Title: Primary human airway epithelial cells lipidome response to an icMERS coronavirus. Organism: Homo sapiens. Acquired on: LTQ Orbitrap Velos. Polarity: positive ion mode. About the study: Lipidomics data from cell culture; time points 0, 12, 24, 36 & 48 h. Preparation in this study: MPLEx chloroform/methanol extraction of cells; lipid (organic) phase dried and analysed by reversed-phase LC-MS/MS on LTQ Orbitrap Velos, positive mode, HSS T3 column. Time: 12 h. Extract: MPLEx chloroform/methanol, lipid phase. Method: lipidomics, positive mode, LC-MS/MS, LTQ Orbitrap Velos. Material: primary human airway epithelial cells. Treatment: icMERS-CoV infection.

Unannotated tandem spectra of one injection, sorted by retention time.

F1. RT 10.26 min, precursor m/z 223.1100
105.071:374 123.066:45 145.099:180 147.185:63 149.187:68 153.043:60 165.213:72 167.098:63 177.183:128 181.235:74 187.204:72 195.207:50 205.235:999 207.112:104

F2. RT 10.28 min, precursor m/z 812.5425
207.930:657 454.308:40 605.647:663 627.610:630 714.727:337 725.685:999 794.546:54 795.686:45

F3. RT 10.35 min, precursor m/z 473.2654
275.134:107 325.252:116 335.351:116 346.972:107 399.119:177 410.347:110 413.284:321 415.174:366 417.346:266 427.389:109 428.464:148 437.748:243 455.330:904 456.238:999

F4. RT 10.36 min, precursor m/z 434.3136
323.022:74 376.361:150 378.138:110 381.357:200 398.414:484 399.380:58 415.684:42 416.396:999 417.259:148

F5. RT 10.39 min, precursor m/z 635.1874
357.725:60 377.246:67 503.465:63 542.484:62 545.476:73 547.534:96 575.659:105 577.442:125 590.344:120 591.288:284 614.028:66 617.463:653 618.522:999 633.286:171

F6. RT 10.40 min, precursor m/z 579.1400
149.024:999 150.027:374 193.050:600 194.053:321 385.093:44 386.096:87 534.113:158 579.142:673

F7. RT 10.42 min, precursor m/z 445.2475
340.967:45 427.331:158 428.287:164 429.120:999

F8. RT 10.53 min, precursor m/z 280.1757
89.066:418 145.019:875 149.107:67 151.105:224 166.095:129 180.226:59 205.092:126 206.181:494 207.151:233 220.224:121 232.238:59 261.318:116 262.316:820 263.242:999

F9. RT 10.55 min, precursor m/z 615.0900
240.171:436 357.095:195 358.131:335 359.162:344 376.292:321 443.262:160 485.274:221 502.522:236 552.274:154 557.159:261 571.198:308 596.444:250 597.450:999 598.447:423

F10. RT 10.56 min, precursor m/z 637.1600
499.457:119 505.374:46 550.643:41 577.230:999 578.370:57 579.301:65 593.114:48 594.362:323 602.419:61 619.519:140 620.548:93 628.766:51 635.187:83

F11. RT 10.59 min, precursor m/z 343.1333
105.048:441 221.109:195 223.128:999 240.275:645 325.244:99

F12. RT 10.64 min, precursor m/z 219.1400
91.067:331 121.153:54 135.099:64 145.155:129 149.165:186 159.098:133 161.150:195 163.191:227 173.106:195 175.214:55 177.138:174 178.008:258 191.159:141 201.097:999

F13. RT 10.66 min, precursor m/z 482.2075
394.702:45 424.357:67 446.694:46 447.340:97 450.305:40 464.190:290 465.253:999

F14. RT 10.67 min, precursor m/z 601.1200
106.893:12 111.119:10 148.977:12 184.170:15 271.084:15 298.207:15 317.213:12 338.781:12 366.312:13 601.123:999

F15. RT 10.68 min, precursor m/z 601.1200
184.165:72 185.207:48 216.151:82 217.262:66 298.191:108 299.263:85 401.355:55 463.424:716 500.413:158 502.718:49 543.305:999 569.382:46 583.543:267 584.461:111

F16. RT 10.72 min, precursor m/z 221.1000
105.139:97 117.145:273 121.846:52 123.146:91 143.113:162 147.157:53 161.077:101 163.196:198 165.133:195 179.212:128 193.224:241 194.100:57 203.181:999 205.153:71

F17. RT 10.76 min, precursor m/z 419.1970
117.133:116 127.148:161 193.134:114 221.155:185 275.183:356 293.223:111 297.256:325 301.056:239 359.217:145 363.150:164 374.386:115 375.420:112 401.305:999 402.270:440

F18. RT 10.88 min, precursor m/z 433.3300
279.143:45 321.010:89 322.968:59 377.166:142 379.343:141 388.283:121 397.398:745 415.386:999

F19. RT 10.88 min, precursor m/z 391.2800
111.080:52 115.054:90 135.081:61 139.075:64 149.023:326 161.037:82 191.085:142 193.101:999 219.080:47 289.179:49 299.106:49 307.186:59 335.045:101 355.168:50

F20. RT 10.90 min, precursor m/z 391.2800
113.095:80 148.995:207 167.002:49 261.083:46 279.127:269 289.240:55 313.160:60 355.243:59 373.193:999 374.329:42 391.284:124

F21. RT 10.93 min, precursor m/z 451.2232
128.090:54 128.125:58 129.904:55 131.117:56 169.951:47 192.107:58 220.759:53 226.100:58 308.196:84 309.268:55 392.256:112 395.098:91 435.516:49 451.228:999

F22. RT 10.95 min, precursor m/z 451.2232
363.228:132 376.407:140 377.368:109 391.356:414 392.412:898 393.417:215 395.131:326 405.407:89 410.179:112 415.266:210 432.517:148 433.291:999 434.304:261 442.239:102

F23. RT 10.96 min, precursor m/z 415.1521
119.044:119 141.967:61 142.992:93 156.055:162 247.047:186 261.131:193 279.108:999 293.143:77 327.268:47 397.345:148

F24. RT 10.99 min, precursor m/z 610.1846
149.045:157 167.056:59 221.085:221 239.095:169 281.052:111 285.010:271 299.062:227 344.977:48 355.070:999 400.985:97 415.037:105 418.996:77 593.129:60

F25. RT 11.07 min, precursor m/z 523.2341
132.161:89 393.346:163 421.388:733 463.363:92 465.287:999 466.308:43 505.205:569 506.036:63

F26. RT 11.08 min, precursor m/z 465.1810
331.156:42 387.242:685 392.301:62 409.171:206 433.216:999

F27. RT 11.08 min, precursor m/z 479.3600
102.128:127 163.053:100 179.047:57 193.063:271 200.060:72 308.198:634 331.130:136 374.244:433 377.237:65 387.191:84 392.255:999 395.242:135 423.134:379 433.153:155

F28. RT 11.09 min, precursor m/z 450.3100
108.969:54 120.946:58 194.114:59 200.061:150 205.211:59 216.274:69 260.234:69 308.198:226 329.914:62 336.826:71 374.242:180 385.355:59 392.255:999 450.309:163

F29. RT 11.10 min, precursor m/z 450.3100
392.276:999 432.409:114 433.315:66

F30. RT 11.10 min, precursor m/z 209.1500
103.054:58 105.034:98 131.049:556 181.101:36 191.086:58 209.154:999

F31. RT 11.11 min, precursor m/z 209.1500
115.091:462 119.125:46 125.138:125 131.012:258 137.165:58 149.101:239 153.088:236 163.079:230 165.138:93 181.189:138 191.115:999 201.226:47

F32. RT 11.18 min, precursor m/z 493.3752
102.111:843 381.420:94 391.313:57 392.307:999 393.349:87 394.389:53 433.407:90 435.311:73 451.144:67 457.350:53 475.300:292 476.432:94 485.009:51

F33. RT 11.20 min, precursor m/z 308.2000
102.092:34 207.113:535 224.139:329 290.190:33 291.171:25 308.198:999

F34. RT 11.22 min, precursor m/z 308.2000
207.087:999 224.112:375 225.111:170 290.137:211 291.246:312

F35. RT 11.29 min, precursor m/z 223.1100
105.027:199 129.121:40 145.047:263 177.059:56 195.150:58 205.147:999 207.060:46

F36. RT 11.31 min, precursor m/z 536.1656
149.045:431 167.056:163 221.085:94 223.064:85 239.095:71 281.051:481 299.062:999 341.018:62 344.977:190 359.029:158 415.037:430

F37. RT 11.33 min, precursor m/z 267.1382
105.034:999 107.049:156 117.070:291 129.070:257 133.065:220 145.065:155 147.044:210 147.081:531 161.096:227 163.076:640 169.086:139 211.075:135 231.117:275 249.129:163

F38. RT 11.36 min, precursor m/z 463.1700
275.008:214 351.039:180 376.261:62 407.102:999 463.165:429

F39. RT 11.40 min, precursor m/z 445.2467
341.049:67 427.337:180 428.218:114 429.171:999

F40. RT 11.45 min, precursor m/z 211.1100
91.064:268 105.120:518 109.128:63 123.120:75 133.021:417 141.150:52 147.127:41 151.163:45 155.159:50 165.175:216 169.170:42 193.146:999

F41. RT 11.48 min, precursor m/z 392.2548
308.197:301 309.200:999 375.247:489

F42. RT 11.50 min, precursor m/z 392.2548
308.272:80 309.277:117 374.365:357 375.340:999

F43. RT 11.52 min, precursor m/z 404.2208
282.296:104 286.258:133 325.291:117 326.197:342 341.321:319 344.420:158 345.288:194 346.296:119 359.284:153 368.378:112 369.257:296 376.323:156 386.247:654 387.265:999

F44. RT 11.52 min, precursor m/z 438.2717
105.034:52 185.152:50 308.198:265 309.200:617 326.077:44 374.242:66 375.247:498 392.250:111 393.258:999 401.098:45

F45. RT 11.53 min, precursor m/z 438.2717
392.315:65 393.329:513 420.235:114 421.302:999

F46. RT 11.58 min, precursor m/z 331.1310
175.034:612 181.056:77 209.215:105 227.191:106 231.135:250 253.171:126 255.031:53 271.221:55 275.132:999 289.272:47 301.228:52 303.323:66 313.346:357 314.324:83

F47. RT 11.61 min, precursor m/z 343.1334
105.025:449 209.072:43 221.095:255 223.084:999 325.175:95

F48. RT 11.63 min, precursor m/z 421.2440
291.194:200 367.335:59 368.339:130 375.252:77 376.260:999

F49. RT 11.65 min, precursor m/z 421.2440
319.182:999 337.172:191 368.335:66 375.302:70 376.317:231 403.219:57 412.202:61

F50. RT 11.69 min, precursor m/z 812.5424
193.022:202 207.928:727 237.035:120 385.124:65 454.305:84 605.642:898 627.600:499 645.722:61 714.631:388 725.585:999 769.353:132 794.608:42 795.540:48

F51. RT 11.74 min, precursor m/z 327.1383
105.039:999 205.137:365 207.152:84 223.093:126 309.239:374

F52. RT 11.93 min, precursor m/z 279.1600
143.067:94 149.014:194 151.141:82 157.076:86 193.110:67 205.078:999 219.157:101 221.196:87 222.144:169 223.113:155 233.125:72 237.167:73 243.205:208 261.180:944

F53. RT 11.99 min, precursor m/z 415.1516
142.037:56 142.994:88 156.015:123 247.054:136 261.055:123 279.086:999 293.120:77 359.235:67 397.286:129

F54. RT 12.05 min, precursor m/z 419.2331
117.065:168 127.170:155 221.201:202 252.196:102 275.228:183 293.271:170 297.170:468 359.254:152 361.274:237 363.190:120 373.425:154 377.256:97 401.311:999 402.209:158

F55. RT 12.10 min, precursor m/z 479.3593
387.257:140 392.332:999 419.168:74 421.269:67 423.223:97 433.181:271 461.325:112

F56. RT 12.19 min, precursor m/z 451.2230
283.204:68 331.271:65 333.231:89 337.285:85 363.290:109 391.288:297 392.278:412 393.307:507 405.415:79 415.333:144 416.303:64 423.244:74 433.320:999 434.224:100

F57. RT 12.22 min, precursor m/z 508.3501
142.959:127 175.948:488 242.932:165 275.007:142 280.327:132 301.239:148 337.182:214 416.730:176 424.208:153 426.986:189 452.500:157 472.242:164 489.953:251 490.947:999

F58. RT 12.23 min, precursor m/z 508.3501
319.280:210 386.261:133 393.309:179 403.277:155 420.215:153 421.352:488 448.111:514 450.284:391 453.173:156 463.333:153 473.277:192 490.286:999 491.222:634 500.292:224

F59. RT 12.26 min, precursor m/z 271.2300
121.028:104 149.060:999 243.101:57

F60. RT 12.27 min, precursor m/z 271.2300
149.091:59 197.068:49 211.131:79 213.071:57 215.191:106 217.242:61 225.202:139 227.126:65 229.262:113 235.177:305 239.149:122 243.240:54 253.158:999 254.205:135

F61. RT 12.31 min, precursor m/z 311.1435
105.072:71 107.057:490 189.162:89 191.142:152 205.152:999 206.248:76 223.193:55 233.139:207 255.320:57 265.151:96 275.280:116 283.192:383 293.226:812 294.194:41

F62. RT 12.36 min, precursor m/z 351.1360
149.161:41 193.158:42 195.224:44 205.085:42 231.134:57 247.134:75 291.252:99 293.190:108 295.254:43 305.316:136 307.258:61 315.359:114 333.195:999 334.115:72

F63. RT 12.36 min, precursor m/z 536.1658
149.045:469 167.056:165 221.084:86 223.064:95 239.095:69 281.051:480 299.062:999 341.018:70 344.977:206 359.029:165 415.037:410

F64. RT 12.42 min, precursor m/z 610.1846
149.045:159 167.056:56 221.085:237 239.095:178 281.051:110 285.010:298 299.062:224 344.977:49 355.070:999 400.986:104 415.037:108 418.996:77

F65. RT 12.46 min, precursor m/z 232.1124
105.098:159 109.134:290 121.037:85 135.109:92 161.132:231 162.175:259 176.131:274 196.164:108 205.171:169 213.185:95 214.062:463 215.221:999

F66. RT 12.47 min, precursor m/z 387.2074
105.034:201 105.070:146 175.015:174 229.099:54 229.153:50 231.078:122 275.068:82 331.131:999

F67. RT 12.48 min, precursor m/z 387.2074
327.261:65 331.186:999 369.276:265 370.328:73

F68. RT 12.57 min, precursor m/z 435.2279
98.984:999 210.950:140 321.145:125 376.260:79

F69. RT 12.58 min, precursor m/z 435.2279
315.268:125 321.223:488 322.968:589 325.047:274 347.314:164 375.296:232 376.362:132 377.355:187 379.276:103 389.343:148 393.351:120 399.336:173 417.338:999 418.392:83

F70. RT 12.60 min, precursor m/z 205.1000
95.113:146 135.157:999 141.077:45 143.997:68 147.061:470 159.030:109 163.091:482 164.040:114 169.194:49 177.176:496 187.167:931 200.168:148 201.224:104 203.230:343

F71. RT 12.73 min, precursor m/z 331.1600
105.034:69 108.044:43 117.070:57 149.060:59 209.096:377 210.099:999 211.102:983

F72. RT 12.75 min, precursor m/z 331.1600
209.113:375 210.107:999 211.107:959 313.240:90 314.250:51

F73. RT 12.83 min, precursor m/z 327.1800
105.087:88 205.074:104 207.071:999 221.117:43 223.129:60 249.096:137 251.076:66 253.202:125 281.167:57 309.154:292

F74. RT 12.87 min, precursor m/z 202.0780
125.098:61 142.138:490 143.154:60 145.834:108 149.149:82 159.207:60 160.059:262 161.025:449 170.191:43 174.035:86 184.206:999 185.143:420

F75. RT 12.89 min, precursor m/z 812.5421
207.953:759 454.336:78 605.625:873 627.620:761 645.774:81 714.734:467 725.583:999

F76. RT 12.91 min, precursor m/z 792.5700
605.641:88 606.680:193 607.656:999 774.706:64 775.717:186

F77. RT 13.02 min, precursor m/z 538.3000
133.086:213 149.045:739 167.056:228 281.052:342 283.049:417 299.062:782 300.063:307 301.059:999 322.916:314 346.974:316 361.027:215 417.035:504 419.853:776 478.865:417

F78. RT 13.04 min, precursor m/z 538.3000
280.990:76 282.095:44 283.043:91 458.385:388 505.117:330 520.451:123 521.201:999 529.551:483

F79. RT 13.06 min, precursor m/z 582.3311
502.403:999 503.433:51 547.397:41 564.356:136 565.442:119 573.313:228 574.120:126

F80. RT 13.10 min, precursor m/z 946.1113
141.070:200 169.065:46 185.060:275 197.071:354 233.027:999

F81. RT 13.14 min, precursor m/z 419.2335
117.103:238 193.135:222 221.151:288 275.274:369 281.313:163 293.199:212 297.222:741 331.331:162 359.189:169 361.354:221 383.353:181 401.303:999 402.278:168 410.907:245

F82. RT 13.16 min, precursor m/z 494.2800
434.347:42 476.406:123 477.306:132 485.527:999

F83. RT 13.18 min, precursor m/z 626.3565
371.412:393 476.773:242 541.025:283 551.268:249 563.347:227 566.265:463 567.104:268 568.343:482 570.344:470 573.669:318 591.533:375 604.182:357 608.282:978 609.227:999

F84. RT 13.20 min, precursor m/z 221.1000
91.102:138 105.028:310 117.101:292 129.087:143 143.162:627 149.165:57 163.116:129 165.121:999 175.138:139 179.187:124 180.186:65 193.173:107 203.167:967 204.211:61

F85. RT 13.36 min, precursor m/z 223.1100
95.062:258 105.030:325 117.044:66 129.048:552 139.060:133 145.131:451 165.200:65 167.165:231 177.111:340 181.167:73 187.188:63 195.200:107 205.127:999 206.999:347

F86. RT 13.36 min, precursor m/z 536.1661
149.045:452 167.056:171 221.084:100 223.064:99 239.095:72 281.051:487 299.062:999 341.018:61 344.977:203 359.029:144 415.037:437

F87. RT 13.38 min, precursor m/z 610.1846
149.045:154 167.056:56 221.085:236 239.095:181 281.052:122 285.010:288 299.062:234 344.976:52 355.070:999 400.985:101 415.037:97 418.996:84

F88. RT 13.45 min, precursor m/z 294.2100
168.124:76 175.158:154 180.137:293 192.192:74 194.163:73 221.136:744 234.184:357 236.211:225 238.143:108 248.257:130 262.280:114 266.107:169 276.261:999 277.200:872

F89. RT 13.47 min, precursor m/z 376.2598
209.156:78 253.291:49 254.214:58 255.176:52 256.270:70 293.301:146 295.119:67 302.295:126 320.291:63 331.020:189 341.283:218 344.376:65 358.295:999 359.294:543

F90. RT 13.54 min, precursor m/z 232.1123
123.057:68 127.103:120 136.103:81 149.145:110 161.163:132 162.148:141 171.216:104 173.983:96 175.789:226 189.153:176 190.182:57 214.161:248 215.148:999 217.203:142

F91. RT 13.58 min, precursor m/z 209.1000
109.123:105 129.071:51 131.073:104 137.159:66 149.116:133 151.145:68 153.140:81 167.159:140 173.147:60 181.187:132 191.113:999 193.089:67
